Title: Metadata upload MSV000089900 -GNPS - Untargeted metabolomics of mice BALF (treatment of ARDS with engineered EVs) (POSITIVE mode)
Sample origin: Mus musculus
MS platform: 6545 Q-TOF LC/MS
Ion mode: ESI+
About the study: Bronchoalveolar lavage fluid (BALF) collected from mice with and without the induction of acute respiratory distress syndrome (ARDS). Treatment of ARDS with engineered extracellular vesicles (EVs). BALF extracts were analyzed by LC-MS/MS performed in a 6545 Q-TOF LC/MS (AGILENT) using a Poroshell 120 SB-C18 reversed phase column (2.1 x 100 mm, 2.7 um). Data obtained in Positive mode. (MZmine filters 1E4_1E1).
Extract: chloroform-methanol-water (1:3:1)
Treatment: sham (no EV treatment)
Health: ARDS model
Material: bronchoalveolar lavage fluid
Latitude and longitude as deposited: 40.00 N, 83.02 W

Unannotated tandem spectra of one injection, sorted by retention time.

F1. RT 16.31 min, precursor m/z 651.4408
s, above 50% of base peak	184.0730
m, 15-50%	185.0761 / 651.4360
w, below 15%	89.0571 / 293.1357 / 176.0257 / 122.0674 / 80.9465 / 584.1028 / 67.0559 / 497.3436 / 285.9738 / 86.0934 / 71.0484 / 125.0003 / 73.0293 / 450.0914 / 379.0508

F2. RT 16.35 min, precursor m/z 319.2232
s, above 50% of base peak	70.0712 / 297.1062 / 256.9955 / 257.9994 / 301.2147 / 255.1034 / 231.9513
m, 15-50%	287.0002 / 165.0895 / 241.1456 / 57.0679 / 226.9865 / 291.2097 / 227.0411
w, below 15%	178.9504 / 231.9803 / 236.8639

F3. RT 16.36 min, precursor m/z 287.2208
s, above 50% of base peak	287.2238 / 199.1669 / 157.0852
m, 15-50%	111.1182 / 269.2109 / 71.0841
w, below 15%	175.0973 / 251.2268 / 255.0157 / 139.0760 / 255.1220 / 237.1272 / 241.8753 / 269.1562 / 219.8775 / 83.0831 / 241.1994 / 219.1877

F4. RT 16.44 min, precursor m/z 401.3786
s, above 50% of base peak	401.3782
w, below 15%	384.2818 / 367.3050 / 228.0744 / 148.9857 / 369.1978 / 313.2911 / 327.2684 / 268.9296 / 337.2200 / 333.2565 / 337.1990 / 351.9657 / 369.2544 / 353.1460 / 329.1538 / 356.3610 / 323.1947

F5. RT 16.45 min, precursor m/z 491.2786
s, above 50% of base peak	491.2841 / 473.2656
m, 15-50%	337.2744
w, below 15%	467.6697 / 151.1099 / 458.9925 / 459.2512 / 364.1081 / 338.2818 / 292.2439 / 474.2591 / 293.1996 / 211.0332 / 427.1324 / 473.7332 / 245.2207 / 59.8882 / 417.2227

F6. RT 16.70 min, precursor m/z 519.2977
s, above 50% of base peak	447.3433
m, 15-50%	483.3192
w, below 15%	519.2990 / 429.3287 / 209.0643 / 159.0610 / 89.0609 / 57.0693 / 87.0426 / 184.0696 / 358.2623 / 375.1743 / 128.1109 / 431.2366 / 202.1119 / 437.1298 / 365.1623 / 438.9631

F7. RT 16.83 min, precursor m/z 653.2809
s, above 50% of base peak	597.2185 / 653.2803
m, 15-50%	541.1532
w, below 15%	329.0963 / 598.2141 / 619.7593 / 144.0745 / 409.0683 / 184.0730 / 385.1515 / 485.0896 / 177.1097 / 392.7455 / 89.0599 / 273.0346 / 146.0952 / 194.0886 / 295.0801

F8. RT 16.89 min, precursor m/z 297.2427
s, above 50% of base peak	297.2388
m, 15-50%	279.2299 / 265.1747
w, below 15%	281.1882 / 282.1612 / 265.1241 / 179.1432 / 223.1113 / 57.0694 / 280.2256 / 280.2597 / 250.8629 / 139.0700 / 95.0836 / 279.1388 / 261.2224 / 280.1500

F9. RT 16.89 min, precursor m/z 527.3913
s, above 50% of base peak	527.3937 / 228.2060 / 133.0992
m, 15-50%	184.0759 / 495.3719 / 177.1071 / 227.1976 / 120.0872 / 133.0826 / 464.1524 / 371.2805 / 233.2265 / 495.1011 / 257.2632 / 435.1884 / 471.2245 / 111.0769 / 57.0683

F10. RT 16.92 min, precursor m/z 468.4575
s, above 50% of base peak	468.4583
w, below 15%	58.0662 / 461.9233 / 448.2330 / 400.4003 / 452.7363 / 450.8634 / 451.3455 / 141.0325 / 124.9685 / 283.1323 / 355.3338 / 320.1964 / 131.0536 / 450.3570 / 450.4094 / 437.2323 / 444.8145

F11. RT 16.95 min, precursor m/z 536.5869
s, above 50% of base peak	536.5871
w, below 15%	198.9371 / 518.4751 / 147.0621 / 490.2700 / 174.1146 / 491.2711 / 463.3353 / 221.0816 / 124.0785 / 125.0916 / 299.3048 / 505.3166 / 281.0519 / 123.1169 / 483.4083 / 371.2850 / 504.3926

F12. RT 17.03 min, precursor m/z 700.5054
s, above 50% of base peak	251.0465
m, 15-50%	361.3263 / 362.3298
w, below 15%	360.3230 / 363.3305 / 252.0513 / 396.2065 / 166.0885 / 541.3521

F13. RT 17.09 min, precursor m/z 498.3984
s, above 50% of base peak	498.3971
w, below 15%	481.3664 / 89.0566 / 481.4213 / 327.1981 / 396.3157 / 465.8513 / 350.1691 / 466.2747 / 480.8049 / 467.1645 / 467.4493 / 466.4456 / 466.5485

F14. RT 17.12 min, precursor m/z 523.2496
s, above 50% of base peak	523.2541
m, 15-50%	184.0728 / 104.1081
w, below 15%	89.0581 / 133.0881 / 138.0927 / 359.1819 / 139.0926 / 177.1205 / 217.1606 / 227.0416 / 506.3510 / 207.0844 / 57.0676 / 491.2672 / 279.2487 / 485.3208 / 371.2339

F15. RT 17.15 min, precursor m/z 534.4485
s, above 50% of base peak	534.4416 / 152.1078
m, 15-50%	383.3530
w, below 15%	119.0861 / 71.0827 / 183.1004 / 124.9705 / 341.0146 / 251.1426 / 361.2316 / 189.0331 / 197.1506 / 201.1098 / 491.3362 / 123.1181 / 238.0986 / 405.7252 / 285.2770

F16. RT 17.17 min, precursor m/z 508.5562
s, above 50% of base peak	508.5564
w, below 15%	70.0743 / 186.2164 / 71.0840 / 184.0687 / 145.0719 / 114.0555

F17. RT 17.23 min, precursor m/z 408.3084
s, above 50% of base peak	81.0187 / 94.0278
m, 15-50%	250.1752 / 266.1683 / 178.1203 / 221.1723
w, below 15%	195.1225 / 379.3639 / 164.1039 / 122.0553 / 279.1653 / 82.9447 / 280.1599 / 71.0869 / 151.0934 / 312.1697 / 196.1235 / 278.1992

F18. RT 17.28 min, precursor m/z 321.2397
s, above 50% of base peak	321.2385
m, 15-50%	69.0715
w, below 15%	125.0079 / 148.9814 / 86.0986 / 71.0865 / 120.9425 / 289.1297 / 211.0242 / 57.0700 / 240.1039 / 117.0512 / 212.2059 / 179.1409 / 201.1608 / 303.3041 / 109.1073 / 125.0409

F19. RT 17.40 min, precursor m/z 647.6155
s, above 50% of base peak	363.3336 / 307.2705
w, below 15%	364.3370 / 617.6399 / 90.0602 / 499.1679 / 203.0087 / 619.6666 / 518.7797 / 184.0694 / 341.3533 / 86.1071 / 178.1119 / 466.7501 / 518.8435 / 89.0594 / 308.2755 / 155.1163

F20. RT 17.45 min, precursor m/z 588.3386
s, above 50% of base peak	588.3386
m, 15-50%	370.1737 / 104.1044
w, below 15%	152.0058 / 219.1753 / 505.3130 / 102.1267 / 529.3143 / 410.8801 / 371.2954 / 58.0624 / 324.1890 / 147.0446 / 98.0922 / 371.1727 / 317.2212 / 510.2414 / 542.3040

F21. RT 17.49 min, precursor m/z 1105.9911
s, above 50% of base peak	765.6474
m, 15-50%	425.3053
w, below 15%	766.6528 / 659.2800 / 166.0902 / 226.1631 / 565.2101 / 469.3312 / 407.2925 / 240.1616 / 469.2942 / 321.3129

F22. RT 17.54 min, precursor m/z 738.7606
s, above 50% of base peak	398.4169 / 341.3527 / 342.3550 / 397.4140
w, below 15%	186.2216 / 58.0640 / 187.2242 / 184.0751 / 76.0779 / 104.1065 / 399.4225 / 494.8074 / 706.2660 / 397.2609 / 557.2877 / 212.2378 / 639.3285 / 526.4557

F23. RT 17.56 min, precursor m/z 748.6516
s, above 50% of base peak	250.1773 / 221.1742 / 81.0181
m, 15-50%	266.1753 / 220.1644 / 363.3353 / 206.1537 / 362.3000
w, below 15%	192.1334 / 94.0268 / 137.0809 / 108.0405 / 104.1058 / 397.4129 / 222.1826 / 249.2019 / 150.0889 / 675.9800

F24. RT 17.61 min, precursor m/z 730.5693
s, above 50% of base peak	59.0490 / 173.1527
m, 15-50%	115.1112 / 390.2452 / 397.4146
w, below 15%	389.2444 / 117.0899 / 398.4169 / 89.0571 / 341.3491 / 97.0983 / 391.3689 / 57.0680 / 363.3359 / 231.1976 / 393.2021 / 335.1221 / 334.1504

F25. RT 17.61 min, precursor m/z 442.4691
s, above 50% of base peak	397.4146
w, below 15%	186.2215 / 424.4339 / 299.2752 / 115.0568 / 85.0991 / 398.4184 / 102.1284 / 410.3327 / 251.1079 / 281.2662 / 188.1456 / 107.0452 / 57.0695 / 425.4261 / 432.2549 / 58.0662 / 375.2999

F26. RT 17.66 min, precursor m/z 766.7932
s, above 50% of base peak	370.3865 / 369.3828 / 397.4149 / 398.4185
w, below 15%	186.2202 / 156.1377 / 57.0688 / 371.1601 / 398.8191 / 187.2212 / 721.6484 / 130.1581 / 370.8047 / 329.7130 / 158.1879 / 371.3842 / 159.1881 / 397.4883

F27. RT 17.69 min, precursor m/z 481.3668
s, above 50% of base peak	481.3664
w, below 15%	417.1499 / 465.8440 / 452.3439 / 466.2925 / 463.3497 / 465.3792 / 271.8026 / 449.0866 / 299.1625

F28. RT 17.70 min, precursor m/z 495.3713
s, above 50% of base peak	495.3716
w, below 15%	104.1073 / 267.1613 / 425.4692 / 309.2840 / 463.8876 / 478.3240 / 462.3470 / 431.6620 / 460.3989 / 479.3049 / 477.4579 / 368.0058

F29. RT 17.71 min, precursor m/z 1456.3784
s, above 50% of base peak	1059.9738
m, 15-50%	663.5689 / 1060.9774
w, below 15%	104.1070 / 496.3387 / 548.2715 / 664.5729 / 199.1687 / 1060.1926 / 813.2878 / 1221.3541 / 1088.0067 / 1089.0095 / 1063.3308

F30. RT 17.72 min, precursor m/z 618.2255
s, above 50% of base peak	618.2255
w, below 15%	104.1056 / 267.1593 / 109.1022 / 495.3611 / 586.4141 / 375.1820 / 610.3110 / 468.3768 / 140.1444 / 558.4066 / 480.5165 / 538.6214 / 448.2863 / 435.1665 / 420.3933 / 539.3387 / 369.3804

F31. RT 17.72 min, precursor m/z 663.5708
s, above 50% of base peak	663.5701
w, below 15%	267.1656 / 104.1022 / 184.0705 / 89.0617 / 419.3857 / 465.8469 / 617.2893 / 71.0838 / 73.0660 / 280.1539 / 632.4151 / 654.2994 / 605.4632 / 483.3228 / 495.2643 / 551.3312 / 219.1723

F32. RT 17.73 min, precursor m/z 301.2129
s, above 50% of base peak	272.1237 / 267.1612 / 190.1668 / 62.0596 / 81.0666 / 203.0349 / 106.0846
m, 15-50%	251.1833 / 181.8974 / 189.0374 / 63.0640 / 283.1331 / 172.1105 / 190.1943
w, below 15%	277.0930 / 249.7451

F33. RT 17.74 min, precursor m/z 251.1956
s, above 50% of base peak	138.9877 / 209.1395 / 169.1415
m, 15-50%	195.0439 / 121.0865 / 109.0797 / 151.1266 / 57.0705 / 67.0521 / 179.9140 / 181.1026 / 179.1641 / 147.0983
w, below 15%	205.1740 / 195.1597 / 169.1787

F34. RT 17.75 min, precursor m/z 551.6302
s, above 50% of base peak	551.6301
w, below 15%	323.2249 / 294.1460 / 267.1664 / 156.1416 / 477.4966 / 57.0709 / 181.0784 / 104.1052 / 205.1402 / 141.0885 / 140.1449 / 505.3281 / 509.2673 / 519.4764 / 59.0478 / 399.7780 / 86.0970

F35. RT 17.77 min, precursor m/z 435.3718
s, above 50% of base peak	257.0760 / 89.0606 / 267.1624 / 81.0688 / 347.1766
m, 15-50%	404.0404 / 403.1391 / 403.1877 / 86.0945 / 231.1315 / 197.1001 / 177.1072 / 371.1861 / 261.2594 / 403.4154 / 238.0839 / 417.3638 / 249.1505

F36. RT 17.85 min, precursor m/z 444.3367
s, above 50% of base peak	444.3351
m, 15-50%	399.4186 / 324.2274
w, below 15%	398.4160 / 236.1137 / 292.0145 / 57.0680 / 77.0218 / 311.1977 / 154.0200 / 74.0948 / 95.0854 / 210.9325 / 311.2910 / 131.0697 / 323.2225 / 314.1564 / 426.8182

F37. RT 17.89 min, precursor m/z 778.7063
s, above 50% of base peak	778.7054
w, below 15%	397.4129 / 746.3708 / 420.3964 / 777.1956 / 775.2184 / 739.7319 / 469.3191 / 81.0658 / 776.2393 / 382.2967 / 634.3943 / 533.4011 / 419.3937 / 693.8060 / 381.2561 / 421.4419 / 708.4180

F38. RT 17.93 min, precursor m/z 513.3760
s, above 50% of base peak	481.3697 / 513.3776 / 359.3191 / 257.2625
m, 15-50%	203.0462 / 267.1595 / 139.1103 / 252.0328 / 330.1416 / 111.1159 / 463.8091 / 449.0920 / 112.9891 / 328.2059 / 485.0765 / 256.2591 / 221.1918 / 467.3621

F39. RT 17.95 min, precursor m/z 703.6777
s, above 50% of base peak	391.3652 / 335.3018
m, 15-50%	313.3204
w, below 15%	81.0321 / 83.0472 / 539.7488 / 392.3631 / 419.4034 / 394.2655 / 91.0526 / 79.0520 / 342.0210 / 149.0917 / 336.3040 / 686.3389 / 89.0567 / 355.0711 / 81.0728

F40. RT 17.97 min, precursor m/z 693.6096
s, above 50% of base peak	335.3028
m, 15-50%	381.2957 / 693.6075
w, below 15%	336.3028 / 131.0870 / 97.0643 / 81.0328 / 205.1178 / 132.0906 / 83.0867 / 167.0852 / 382.2964 / 672.7029 / 123.0793 / 381.2372 / 558.3577 / 251.1412 / 391.3663

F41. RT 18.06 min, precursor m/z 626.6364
s, above 50% of base peak	626.6353
m, 15-50%	314.3244
w, below 15%	313.3208 / 335.3019 / 604.2037 / 610.0697 / 106.0702 / 562.4614 / 595.3788 / 609.4837 / 606.1470 / 340.2030 / 617.0820 / 371.3861 / 515.3197 / 452.3441 / 594.5129 / 594.4805

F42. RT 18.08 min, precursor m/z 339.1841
s, above 50% of base peak	339.1833 / 293.1790
w, below 15%	307.1541 / 307.0885 / 323.6794 / 329.8397 / 307.0531 / 211.0037 / 301.2867 / 57.0676 / 276.9576 / 300.1489 / 307.9161 / 210.9492 / 324.2078 / 97.1009 / 290.3583 / 302.9368

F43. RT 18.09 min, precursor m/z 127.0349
s, above 50% of base peak	127.0340
m, 15-50%	109.0245 / 70.9793
w, below 15%	95.0058 / 110.9451 / 90.9449 / 100.9292 / 98.9362 / 84.9561 / 59.0056 / 117.9477 / 96.0288 / 82.9565 / 109.0710

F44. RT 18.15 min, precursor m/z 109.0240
s, above 50% of base peak	109.0238
m, 15-50%	76.9268
w, below 15%	76.9991 / 79.0145 / 67.0520 / 80.9196

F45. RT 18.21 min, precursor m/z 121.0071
s, above 50% of base peak	88.9523
m, 15-50%	59.0066 / 56.9422 / 75.0017
w, below 15%	89.0148 / 86.9525 / 88.9779 / 90.9951 / 72.9851 / 60.9854 / 93.0101 / 102.9969 / 104.9807 / 63.0041 / 59.0271 / 118.9203 / 84.9560 / 77.0381

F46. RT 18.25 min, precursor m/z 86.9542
s, above 50% of base peak	86.9564 / 56.9417
m, 15-50%	55.9342 / 54.9451 / 58.9530 / 68.9815 / 66.9615 / 59.0037
w, below 15%	59.0589 / 55.9626 / 58.9734

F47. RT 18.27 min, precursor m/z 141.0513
s, above 50% of base peak	141.0500 / 109.0240
m, 15-50%	108.9531
w, below 15%	124.9437 / 121.0120 / 126.9383 / 96.9617 / 89.0168 / 110.9409 / 76.9298 / 123.0159 / 112.9193 / 109.9562 / 109.0723 / 124.9866 / 122.9282 / 112.9335 / 111.0872

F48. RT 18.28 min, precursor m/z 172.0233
s, above 50% of base peak	172.0230
m, 15-50%	162.9313 / 155.9416
w, below 15%	146.9419 / 139.9465 / 56.9629 / 84.9589 / 155.9207 / 153.9796 / 106.9538 / 140.9850 / 141.9507 / 155.9874 / 139.9843 / 162.9781 / 106.1188

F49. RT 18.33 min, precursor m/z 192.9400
s, above 50% of base peak	192.9415
m, 15-50%	161.0177 / 160.9727 / 146.9751
w, below 15%	127.9569 / 164.9761 / 128.9632 / 167.9666 / 149.9440 / 72.9892 / 130.9963 / 147.8631 / 103.0096 / 179.0342 / 84.9560 / 161.8404 / 74.9311 / 127.9920

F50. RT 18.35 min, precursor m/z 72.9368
s, above 50% of base peak	72.9359
m, 15-50%	58.9662 / 60.9847 / 56.9623 / 55.0518

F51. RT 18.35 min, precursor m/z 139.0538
s, above 50% of base peak	107.0279 / 139.0534 / 121.0447 / 106.9569
m, 15-50%	121.0046
w, below 15%	74.9290 / 84.9567 / 123.0099 / 92.9473 / 124.9183 / 110.9851 / 120.9473 / 120.9792 / 90.9917 / 122.9865 / 88.9514 / 97.1012 / 123.1376

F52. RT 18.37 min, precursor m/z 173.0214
s, above 50% of base peak	173.0218 / 154.9741
w, below 15%	157.9392 / 141.0186 / 140.9536 / 144.9615 / 126.9774 / 157.9176 / 127.0046 / 140.9782 / 155.0289 / 155.0672 / 106.9524 / 113.9741 / 108.9544 / 155.1859 / 144.9287 / 141.0595

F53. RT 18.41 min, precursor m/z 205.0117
s, above 50% of base peak	205.0109 / 187.0012
m, 15-50%	172.9840
w, below 15%	158.9955 / 144.9816 / 172.9382 / 176.9944 / 194.9071 / 84.9618 / 71.1006 / 145.0046 / 172.9176 / 177.0356 / 148.9145 / 187.0736

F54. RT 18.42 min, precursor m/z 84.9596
s, above 50% of base peak	84.9593
m, 15-50%	56.9400 / 56.9638

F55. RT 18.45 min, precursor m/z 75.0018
s, above 50% of base peak	75.0008
m, 15-50%	56.9414
w, below 15%	65.9755

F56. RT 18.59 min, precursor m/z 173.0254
s, above 50% of base peak	124.9641 / 154.9741 / 141.0013
m, 15-50%	108.9760 / 122.9456 / 140.9606 / 112.9712 / 106.9553 / 100.9540
w, below 15%	58.9587 / 128.9423 / 110.9912 / 78.9666 / 80.9426 / 56.9659 / 82.9605 / 60.9843 / 120.9740

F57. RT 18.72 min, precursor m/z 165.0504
s, above 50% of base peak	88.9680 / 56.9422
m, 15-50%	86.9528 / 100.9317 / 117.0299
w, below 15%	103.0130 / 132.9566 / 101.0074 / 68.9814 / 84.9575 / 101.9387 / 132.9033 / 55.9344 / 114.9574 / 102.9394 / 74.9530 / 104.9917 / 85.9622

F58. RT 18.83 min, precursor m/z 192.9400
s, above 50% of base peak	192.9394
m, 15-50%	174.9778 / 175.0011 / 160.9825 / 160.9636
w, below 15%	128.9677 / 176.9377 / 121.0083 / 146.9336 / 161.0198 / 127.9563 / 128.9476 / 162.9306 / 146.9738 / 122.0935 / 147.0026 / 142.0200 / 172.9395

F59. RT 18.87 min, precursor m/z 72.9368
s, above 50% of base peak	72.9366
m, 15-50%	58.9685
w, below 15%	55.0544 / 59.1096

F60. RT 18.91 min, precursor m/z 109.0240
s, above 50% of base peak	109.0244
m, 15-50%	79.0121
w, below 15%	107.0064 / 92.9491 / 90.9794 / 59.0077 / 84.9580 / 76.9970 / 76.9260 / 92.9980 / 80.9556

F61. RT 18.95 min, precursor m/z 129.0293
s, above 50% of base peak	56.9415 / 97.0040
m, 15-50%	84.9571
w, below 15%	68.9824 / 72.9360 / 100.9323 / 107.0091 / 55.0023 / 52.9450 / 68.9433 / 83.0080 / 78.9827 / 55.9333 / 79.0127 / 97.0534

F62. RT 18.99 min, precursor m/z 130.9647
s, above 50% of base peak	84.9593
m, 15-50%	130.9648
w, below 15%	86.9724 / 100.9302 / 86.9505 / 98.9515 / 102.9318 / 83.9471

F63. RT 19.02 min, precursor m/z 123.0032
s, above 50% of base peak	90.9026
m, 15-50%	64.9990 / 95.0069 / 75.0019 / 90.9786 / 76.9953
w, below 15%	60.9855 / 104.9585 / 92.9896 / 78.9832 / 58.9527 / 102.9440 / 62.9257 / 62.9815 / 80.0483 / 84.9563 / 65.0299 / 86.9512

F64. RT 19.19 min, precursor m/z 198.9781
s, above 50% of base peak	84.9585
m, 15-50%	120.9525 / 150.9625 / 166.9573 / 152.9034 / 148.9524 / 134.9408 / 156.9727 / 134.9667
w, below 15%	180.9760 / 124.9580 / 162.9343 / 122.9655 / 88.9523 / 166.9333 / 159.9230 / 167.9142 / 116.9304

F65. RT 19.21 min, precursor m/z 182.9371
s, above 50% of base peak	182.9383
m, 15-50%	164.9708 / 136.9288 / 164.9290 / 151.0332
w, below 15%	124.9640 / 136.9492 / 133.0263 / 165.0123 / 150.9445 / 146.9614 / 84.9568 / 129.9705 / 150.9097 / 133.0457 / 136.9827 / 162.9882 / 150.9917

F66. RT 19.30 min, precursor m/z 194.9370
s, above 50% of base peak	84.9596
m, 15-50%	176.9667 / 149.0037 / 130.9660 / 177.0304 / 163.9553 / 162.9847 / 169.9440 / 134.9390
w, below 15%	176.9936 / 104.9586 / 185.1770 / 113.9402 / 134.1317 / 84.9913 / 164.8919 / 113.9523

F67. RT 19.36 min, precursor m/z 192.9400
s, above 50% of base peak	84.9587
m, 15-50%	128.9659 / 100.9319
w, below 15%	123.9074 / 156.9562 / 56.9655 / 172.9317 / 142.9927 / 162.9328 / 142.9460 / 130.9601 / 174.9962 / 105.0666 / 121.0077 / 156.9948 / 127.0071 / 60.9583 / 160.9494

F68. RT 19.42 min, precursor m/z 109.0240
s, above 50% of base peak	109.0249
m, 15-50%	90.9782 / 79.0133
w, below 15%	95.0060 / 80.9942 / 60.9843 / 80.9448 / 88.9677 / 81.0713 / 84.9592 / 97.0974 / 95.0418

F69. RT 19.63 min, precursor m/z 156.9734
s, above 50% of base peak	156.9747
m, 15-50%	124.9258 / 138.9595 / 139.0222 / 126.9507 / 96.9361 / 138.9762 / 100.9324
w, below 15%	138.9441 / 100.9974 / 92.9493 / 128.9916 / 120.9812 / 139.0484 / 61.9916 / 139.0714 / 141.1709 / 74.9281

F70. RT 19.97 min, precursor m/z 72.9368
s, above 50% of base peak	55.0553 / 72.9374 / 60.9737
m, 15-50%	58.9683
w, below 15%	59.1792 / 55.0899 / 59.1658

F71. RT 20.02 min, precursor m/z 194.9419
s, above 50% of base peak	84.9596 / 150.9629
m, 15-50%	121.0066
w, below 15%	158.9691 / 176.9154 / 176.9620 / 131.8946 / 116.9468 / 68.9796 / 104.9586 / 93.0114 / 86.9179 / 166.9588 / 98.9795 / 158.9146 / 102.9319 / 176.8958 / 158.9283

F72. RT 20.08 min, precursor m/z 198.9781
s, above 50% of base peak	180.9464 / 180.9740
m, 15-50%	166.9590 / 84.9611 / 162.9101
w, below 15%	181.0270 / 166.9342 / 175.9451 / 120.9505 / 143.9689 / 132.9502 / 150.9613 / 154.9202 / 104.9562 / 160.9927 / 168.9598 / 181.0952 / 181.9235

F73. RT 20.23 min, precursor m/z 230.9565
s, above 50% of base peak	84.9581 / 166.9572 / 156.8893 / 212.9476 / 182.9343 / 150.9610
m, 15-50%	180.9733 / 138.9639 / 122.9675 / 180.9083 / 198.9329 / 106.9687 / 186.8982 / 198.9486 / 152.9014 / 149.0073 / 212.2348 / 120.9504

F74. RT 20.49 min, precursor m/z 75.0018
s, above 50% of base peak	75.0012
w, below 15%	60.9847
